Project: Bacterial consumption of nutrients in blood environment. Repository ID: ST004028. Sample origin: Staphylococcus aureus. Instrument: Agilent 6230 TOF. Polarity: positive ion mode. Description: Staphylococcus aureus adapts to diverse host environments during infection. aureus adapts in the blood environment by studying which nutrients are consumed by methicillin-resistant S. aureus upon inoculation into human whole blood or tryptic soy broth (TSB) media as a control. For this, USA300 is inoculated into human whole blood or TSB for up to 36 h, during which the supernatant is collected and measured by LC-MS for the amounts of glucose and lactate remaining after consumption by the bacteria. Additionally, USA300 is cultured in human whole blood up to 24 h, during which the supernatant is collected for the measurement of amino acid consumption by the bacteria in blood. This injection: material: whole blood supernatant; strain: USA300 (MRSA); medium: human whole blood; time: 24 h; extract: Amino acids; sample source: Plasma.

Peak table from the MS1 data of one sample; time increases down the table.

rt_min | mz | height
17.76 | 278.204 | 1.2e4
17.76 | 266.105 | 8.0e3
17.76 | 189.063 | 6.6e3
17.78 | 213.108 | 1.5e4
17.78 | 313.156 | 6.4e3
17.80 | 127.031 | 3.1e4
17.80 | 241.091 | 3.1e4
17.80 | 127.069 | 2.7e4
17.80 | 56.974 | 9.3e3
17.80 | 189.060 | 7.3e3
17.81 | 171.086 | 1.4e4
17.81 | 273.080 | 9.0e3
17.81 | 175.030 | 8.2e3
17.81 | 321.031 | 7.2e3
17.83 | 182.106 | 2.4e4
17.83 | 76.037 | 1.5e4
17.83 | 305.111 | 1.3e4
17.83 | 199.086 | 8.7e3
17.85 | 339.208 | 6.3e3
17.86 | 352.954 | 6.9e3
17.88 | 142.070 | 9.3e3
17.88 | 115.552 | 7.1e3
17.90 | 241.094 | 3.3e4
17.90 | 215.116 | 2.0e4
17.90 | 112.554 | 1.2e4
17.91 | 337.054 | 1.0e4
17.91 | 240.126 | 7.7e3
17.91 | 154.073 | 6.4e3
17.95 | 315.023 | 8.2e3
17.95 | 133.559 | 7.7e3
17.96 | 228.098 | 2.5e4
17.96 | 293.110 | 1.7e4
17.96 | 277.103 | 9.2e3
17.98 | 234.112 | 1.0e4
17.98 | 315.032 | 8.1e3
18.00 | 305.115 | 1.2e4
18.01 | 311.154 | 1.1e4
18.01 | 266.109 | 7.0e3
18.03 | 234.109 | 9.6e3
18.03 | 199.085 | 8.9e3
18.03 | 281.130 | 8.3e3
18.05 | 215.118 | 2.2e4
18.05 | 104.103 | 1.5e4
18.05 | 84.995 | 1.1e4
18.05 | 321.027 | 7.1e3
18.06 | 115.047 | 2.7e4
18.06 | 171.090 | 1.6e4
18.06 | 273.079 | 8.5e3
18.08 | 285.109 | 1.3e4
18.08 | 335.036 | 9.4e3
18.08 | 179.543 | 7.7e3
18.08 | 280.264 | 6.9e3
18.08 | 263.180 | 6.8e3
18.08 | 212.107 | 6.6e3
18.08 | 218.149 | 6.6e3
18.10 | 248.085 | 1.4e4
18.10 | 307.123 | 1.3e4
18.10 | 235.102 | 1.2e4
18.10 | 200.052 | 1.2e4
18.10 | 280.164 | 8.0e3
18.10 | 219.059 | 7.5e3
18.10 | 312.147 | 6.5e3
18.15 | 178.119 | 8.4e3
18.15 | 322.242 | 7.6e3
18.16 | 127.031 | 3.0e4
18.16 | 233.072 | 1.5e4
18.16 | 311.151 | 1.3e4
18.16 | 199.125 | 8.0e3
18.16 | 216.088 | 7.9e3
18.18 | 295.147 | 1.8e4
18.18 | 76.036 | 1.6e4
18.18 | 305.112 | 1.2e4
18.18 | 192.077 | 1.0e4
18.18 | 113.048 | 8.5e3
18.18 | 204.028 | 7.0e3
18.20 | 241.091 | 3.1e4
18.20 | 199.082 | 9.3e3
18.21 | 272.099 | 9.6e3
18.21 | 369.067 | 7.0e3
18.21 | 362.979 | 6.7e3
18.23 | 127.069 | 2.8e4
18.23 | 215.116 | 2.0e4
18.23 | 313.998 | 9.7e3
18.23 | 273.086 | 8.9e3
18.23 | 281.128 | 8.9e3
18.23 | 276.092 | 8.2e3
18.23 | 297.137 | 7.8e3
18.23 | 212.105 | 7.6e3
18.23 | 216.082 | 7.0e3
18.25 | 234.115 | 9.9e3
18.25 | 147.003 | 7.0e3
18.28 | 172.088 | 1.1e4
18.28 | 277.101 | 9.1e3
18.28 | 254.108 | 8.3e3
18.28 | 302.973 | 8.0e3
18.30 | 291.100 | 1.1e4
18.30 | 520.344 | 7.1e3
18.30 | 345.014 | 6.9e3
18.31 | 104.106 | 1.5e4
18.31 | 235.105 | 1.2e4
18.31 | 337.058 | 1.0e4
18.31 | 315.028 | 9.8e3
18.31 | 104.061 | 6.4e3
18.33 | 233.074 | 1.4e4
18.33 | 252.126 | 1.3e4
18.33 | 178.122 | 8.5e3
18.33 | 146.575 | 6.9e3
18.33 | 252.992 | 6.7e3
18.35 | 278.214 | 1.5e4
18.35 | 256.111 | 6.7e3
18.36 | 228.099 | 2.3e4
18.36 | 219.057 | 8.6e3
18.36 | 216.088 | 7.2e3
18.36 | 204.023 | 6.7e3
18.38 | 234.111 | 1.0e4
18.38 | 192.081 | 9.8e3
18.38 | 276.087 | 7.8e3
18.38 | 266.107 | 6.6e3
18.40 | 229.054 | 1.7e4
18.40 | 280.165 | 8.9e3
18.40 | 316.976 | 6.5e3
18.41 | 490.225 | 6.5e3
18.43 | 127.047 | 3.1e4
18.43 | 252.988 | 6.8e3
18.46 | 178.125 | 7.4e3
18.46 | 204.545 | 6.9e3
18.48 | 337.052 | 9.1e3
18.48 | 315.031 | 8.0e3
18.48 | 276.095 | 7.3e3
18.50 | 213.105 | 1.6e4
18.50 | 296.152 | 6.7e3
18.50 | 218.149 | 6.5e3
18.53 | 302.968 | 8.2e3
18.53 | 179.543 | 6.6e3
18.55 | 127.031 | 3.2e4
18.55 | 212.099 | 7.9e3
18.56 | 266.105 | 7.0e3
18.58 | 215.119 | 2.2e4
18.58 | 171.087 | 1.6e4
18.58 | 248.086 | 1.3e4
18.58 | 232.103 | 1.3e4
18.58 | 159.077 | 7.5e3
18.60 | 399.245 | 8.0e3
18.61 | 224.102 | 6.7e3
18.63 | 315.025 | 8.0e3
18.63 | 232.152 | 7.6e3
18.63 | 189.066 | 6.4e3
18.66 | 277.103 | 1.0e4
18.66 | 199.127 | 9.6e3
18.66 | 280.166 | 8.4e3
18.66 | 329.157 | 7.1e3
18.66 | 218.149 | 7.1e3
18.66 | 369.066 | 6.5e3
18.66 | 277.176 | 6.4e3
18.68 | 263.089 | 1.8e4
18.68 | 301.115 | 7.2e3
18.68 | 272.965 | 6.6e3
18.70 | 195.100 | 3.0e4
18.70 | 315.031 | 7.9e3
18.70 | 204.028 | 6.4e3
18.71 | 203.059 | 1.6e4
18.71 | 276.089 | 8.2e3
18.73 | 241.096 | 3.3e4
18.73 | 205.056 | 1.3e4
18.75 | 248.087 | 1.4e4
18.75 | 235.100 | 1.3e4
18.75 | 307.124 | 1.2e4
18.75 | 56.974 | 9.8e3
18.75 | 192.080 | 9.7e3
18.75 | 175.028 | 7.3e3
18.75 | 252.991 | 6.4e3
18.76 | 228.096 | 2.2e4
18.76 | 337.057 | 1.1e4
18.80 | 319.138 | 9.7e3
18.80 | 199.085 | 9.7e3
18.81 | 295.206 | 1.8e4
18.81 | 293.172 | 1.3e4
18.81 | 240.119 | 8.2e3
18.81 | 224.106 | 7.3e3
18.81 | 209.184 | 7.2e3
18.85 | 215.116 | 2.1e4
18.85 | 213.107 | 1.6e4
18.85 | 233.075 | 1.4e4
18.85 | 327.076 | 1.1e4
18.85 | 281.131 | 1.1e4
18.85 | 172.032 | 9.3e3
18.85 | 268.125 | 9.3e3
18.85 | 178.122 | 7.9e3
18.86 | 182.106 | 2.5e4
18.86 | 232.152 | 7.1e3
18.88 | 218.145 | 6.4e3
18.90 | 76.035 | 1.5e4
18.90 | 394.994 | 1.0e4
18.90 | 188.127 | 1.0e4
18.90 | 142.074 | 7.6e3
18.91 | 270.111 | 1.3e4
18.91 | 296.158 | 7.5e3
18.93 | 293.117 | 1.8e4
18.93 | 322.241 | 7.6e3
18.95 | 192.084 | 8.7e3
18.95 | 325.163 | 6.6e3
18.96 | 205.060 | 1.4e4
18.96 | 115.080 | 1.2e4
18.96 | 56.974 | 9.3e3
18.96 | 281.134 | 9.0e3
18.96 | 352.957 | 7.9e3
18.96 | 302.972 | 7.5e3
18.98 | 170.077 | 1.2e4
18.98 | 234.113 | 1.2e4
18.98 | 224.110 | 6.7e3
19.00 | 159.007 | 1.5e4
19.00 | 76.038 | 1.5e4
19.00 | 235.101 | 1.2e4
19.00 | 309.138 | 1.1e4
19.00 | 199.085 | 8.9e3
19.01 | 132.081 | 3.2e4
19.03 | 219.138 | 6.8e3
19.05 | 204.125 | 1.0e4
19.05 | 276.092 | 8.2e3
19.05 | 175.030 | 7.0e3
19.06 | 204.127 | 8.0e3
19.08 | 254.109 | 7.5e3
19.10 | 167.076 | 2.0e4
19.10 | 262.093 | 1.2e4
19.10 | 280.162 | 9.1e3
19.11 | 215.119 | 2.3e4
19.11 | 232.105 | 1.4e4
19.11 | 248.089 | 1.3e4
19.11 | 297.150 | 9.4e3
19.13 | 235.106 | 1.2e4
19.13 | 381.213 | 7.1e3
19.13 | 250.177 | 6.3e3
19.15 | 203.062 | 1.8e4
19.15 | 313.994 | 9.9e3
19.15 | 315.025 | 8.0e3
19.16 | 232.101 | 1.3e4
19.16 | 279.100 | 1.2e4
19.18 | 270.114 | 1.3e4
19.18 | 296.157 | 8.1e3
19.20 | 233.073 | 1.4e4
19.20 | 305.115 | 1.3e4
19.20 | 199.087 | 8.6e3
19.21 | 273.079 | 8.7e3
19.21 | 179.541 | 7.6e3
19.21 | 362.980 | 7.2e3
19.23 | 248.091 | 1.1e4
19.23 | 192.083 | 9.4e3
19.23 | 212.105 | 7.7e3
19.23 | 325.153 | 6.9e3
19.25 | 127.046 | 2.8e4
19.25 | 272.100 | 9.5e3
19.25 | 142.070 | 8.9e3
19.25 | 218.148 | 7.4e3
19.26 | 293.124 | 1.7e4
19.26 | 262.095 | 1.3e4
19.26 | 279.108 | 1.2e4
19.26 | 216.088 | 7.8e3
19.26 | 325.161 | 7.3e3
19.26 | 115.552 | 6.5e3
19.26 | 256.114 | 6.5e3
19.26 | 328.972 | 6.3e3
19.28 | 189.066 | 6.3e3
19.30 | 240.124 | 8.5e3
19.30 | 302.973 | 7.8e3
19.30 | 104.059 | 6.9e3
19.31 | 254.113 | 8.8e3
19.31 | 329.154 | 7.1e3
19.31 | 323.163 | 7.0e3
19.31 | 345.017 | 6.9e3
19.31 | 316.978 | 6.8e3
19.33 | 322.184 | 1.7e4
19.33 | 297.149 | 1.0e4
19.33 | 520.343 | 6.9e3
19.35 | 278.205 | 1.7e4
19.35 | 246.123 | 1.3e4
19.35 | 321.024 | 6.5e3
19.36 | 233.077 | 1.4e4
19.36 | 352.956 | 7.3e3
19.36 | 369.065 | 6.7e3
19.38 | 327.144 | 8.4e3
19.40 | 171.090 | 1.7e4
19.41 | 127.069 | 2.8e4
19.41 | 309.141 | 1.2e4
19.41 | 84.995 | 1.0e4
19.41 | 153.074 | 8.4e3
19.43 | 223.103 | 1.8e4
19.43 | 322.243 | 7.2e3
19.45 | 104.105 | 1.5e4
19.45 | 311.027 | 1.4e4
19.45 | 280.160 | 8.1e3
19.46 | 127.032 | 3.2e4
19.46 | 302.970 | 7.9e3
19.48 | 378.953 | 1.1e4
19.48 | 276.094 | 8.0e3
19.50 | 232.102 | 1.4e4
19.51 | 200.006 | 1.5e4
19.55 | 176.042 | 7.9e3
19.56 | 295.204 | 1.8e4
19.56 | 199.086 | 8.8e3
19.58 | 189.060 | 7.2e3
19.58 | 352.953 | 7.2e3
19.58 | 150.572 | 7.0e3
19.60 | 327.075 | 1.1e4
19.60 | 212.108 | 7.0e3
19.60 | 159.076 | 7.0e3
19.61 | 278.206 | 1.7e4
19.63 | 233.073 | 1.6e4
19.63 | 115.080 | 1.3e4
19.63 | 113.047 | 1.0e4
19.63 | 315.025 | 8.4e3
19.63 | 106.951 | 6.6e3
19.65 | 241.094 | 3.2e4
19.65 | 200.049 | 1.1e4
19.65 | 188.129 | 9.8e3
19.65 | 319.138 | 9.2e3
19.66 | 203.062 | 1.7e4
19.66 | 240.125 | 9.1e3
19.66 | 189.063 | 6.9e3
19.66 | 266.113 | 6.7e3
19.66 | 175.030 | 6.4e3
19.68 | 199.082 | 9.3e3
19.68 | 216.089 | 8.1e3
19.68 | 272.966 | 6.7e3
19.68 | 302.977 | 6.7e3
19.68 | 362.979 | 6.3e3
19.70 | 218.148 | 6.6e3
19.70 | 252.990 | 6.3e3
19.71 | 278.214 | 1.8e4
19.71 | 112.552 | 1.1e4
19.71 | 337.056 | 1.0e4
19.71 | 254.116 | 9.2e3
19.73 | 213.109 | 1.5e4
19.73 | 311.030 | 1.4e4
19.73 | 248.084 | 1.3e4
19.73 | 172.088 | 9.8e3
19.73 | 327.146 | 9.6e3
19.73 | 277.106 | 9.2e3
19.73 | 179.540 | 8.8e3
19.73 | 254.113 | 8.4e3
19.75 | 212.103 | 7.5e3
19.75 | 204.029 | 6.6e3
19.76 | 273.079 | 8.7e3
19.76 | 329.158 | 7.7e3
19.76 | 154.073 | 6.6e3
19.78 | 232.104 | 1.4e4
19.78 | 104.105 | 1.4e4
19.78 | 279.114 | 1.2e4
19.78 | 234.112 | 1.1e4
19.80 | 297.156 | 1.1e4
19.80 | 321.027 | 7.6e3
19.81 | 232.152 | 8.4e3
19.83 | 192.078 | 1.0e4
19.83 | 273.086 | 9.0e3
19.83 | 296.158 | 8.7e3
19.83 | 352.956 | 7.3e3
19.84 | 328.971 | 6.8e3
19.86 | 175.031 | 6.6e3
19.88 | 280.162 | 9.2e3
19.89 | 127.047 | 2.9e4
19.89 | 233.074 | 1.4e4
19.89 | 84.995 | 1.1e4
19.89 | 133.559 | 6.8e3
19.91 | 115.080 | 1.3e4
19.91 | 200.050 | 1.1e4
19.91 | 236.122 | 9.1e3
19.91 | 188.130 | 8.8e3
19.91 | 381.212 | 8.0e3
19.91 | 302.970 | 7.6e3
19.91 | 209.186 | 7.5e3
19.93 | 249.106 | 1.9e4
19.93 | 233.076 | 1.4e4
19.93 | 273.081 | 8.7e3
19.94 | 311.029 | 1.4e4
19.94 | 199.086 | 9.2e3
19.96 | 182.107 | 2.5e4
19.96 | 277.115 | 9.1e3
19.96 | 254.113 | 8.6e3
19.96 | 219.139 | 6.9e3
19.98 | 241.098 | 3.5e4
19.98 | 189.062 | 6.5e3
19.99 | 285.113 | 1.3e4
19.99 | 262.096 | 1.2e4
19.99 | 327.146 | 9.4e3
19.99 | 294.011 | 7.9e3
19.99 | 325.156 | 7.6e3
19.99 | 224.108 | 7.0e3
19.99 | 264.106 | 6.4e3
19.99 | 204.029 | 6.4e3
20.01 | 172.088 | 9.5e3
20.01 | 218.150 | 7.0e3
20.04 | 115.047 | 2.6e4
20.04 | 293.128 | 1.9e4
20.04 | 205.058 | 1.5e4
20.04 | 280.156 | 9.1e3
20.06 | 232.105 | 1.4e4
20.06 | 313.999 | 9.7e3
20.06 | 277.108 | 9.2e3
20.08 | 295.206 | 1.8e4
20.08 | 322.183 | 1.7e4
20.08 | 235.109 | 1.2e4
